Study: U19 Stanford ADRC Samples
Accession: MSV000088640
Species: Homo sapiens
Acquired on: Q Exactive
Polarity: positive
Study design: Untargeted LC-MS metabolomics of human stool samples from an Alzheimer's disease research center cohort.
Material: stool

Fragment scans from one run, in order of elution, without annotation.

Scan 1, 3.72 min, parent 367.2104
- 367.2097/100
- 95.0857/16
- 101.0599/13
- 83.0494/12
- 81.0701/12
- 107.0858/10
- 93.0700/10
- 133.1014/10
- 315.1961/9
- 183.1019/9
- 123.0807/9
- 349.1992/9
- 116.0707/9
- 121.1015/8

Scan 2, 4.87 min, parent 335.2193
- 335.2194/100
- 95.0856/3
- 89.0235/3
- 86.0965/2
- 90.9766/2
- 109.1014/2
- 81.0699/2
- 91.8910/2
- 83.0494/2
- 317.2108/2
- 85.0287/2
- 123.0808/2
- 67.0546/2
- 229.1588/2

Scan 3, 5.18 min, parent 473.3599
- 473.3602/100
- 165.0915/38
- 337.2726/33
- 121.1014/29
- 446.6532/27
- 95.0855/27
- 80.9482/27
- 133.1010/26
- 184.0930/26
- 335.9001/26
- 356.2754/25
- 368.7850/25
- 69.0702/24
- 124.0718/21

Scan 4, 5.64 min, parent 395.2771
- 395.2770/100
- 81.0700/5
- 95.0857/4
- 135.1170/3
- 293.1792/3
- 109.1013/2
- 335.1683/2
- 133.1016/2
- 89.0598/2
- 147.1173/2
- 91.9623/2
- 131.0050/2
- 71.0860/2

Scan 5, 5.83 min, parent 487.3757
- 487.3758/100
- 97.1014/8
- 189.1123/7
- 81.0701/7
- 89.0597/7
- 69.0702/6
- 91.8918/6
- 165.0910/6
- 245.2264/6
- 83.0856/5
- 71.0859/4
- 341.2056/4
- 95.0857/4
- 114.9679/4

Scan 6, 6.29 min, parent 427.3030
- 427.3033/100
- 95.0856/13
- 165.0910/13
- 90.9767/13
- 91.8901/12
- 324.3275/10
- 91.8923/9
- 138.0168/8
- 207.1025/7
- 69.0701/7
- 57.0703/7
- 159.0189/7
- 210.7954/7
- 119.1010/6

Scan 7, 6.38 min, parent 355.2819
- 355.2818/100
- 90.9767/18
- 81.0700/12
- 308.9000/11
- 227.1277/9
- 89.0598/9
- 121.0649/8
- 69.0703/8
- 197.9200/8
- 219.1260/8
- 308.6830/7
- 95.0855/7
- 321.2798/7
- 82.9451/7

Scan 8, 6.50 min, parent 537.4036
- 537.4027/100
- 90.9768/14
- 323.1966/14
- 198.0284/8
- 60.0647/8
- 81.0699/8
- 308.1994/8
- 481.1761/8
- 524.9031/8
- 443.0911/7
- 191.9732/7
- 121.0148/7
- 67.0546/7
- 199.8054/7
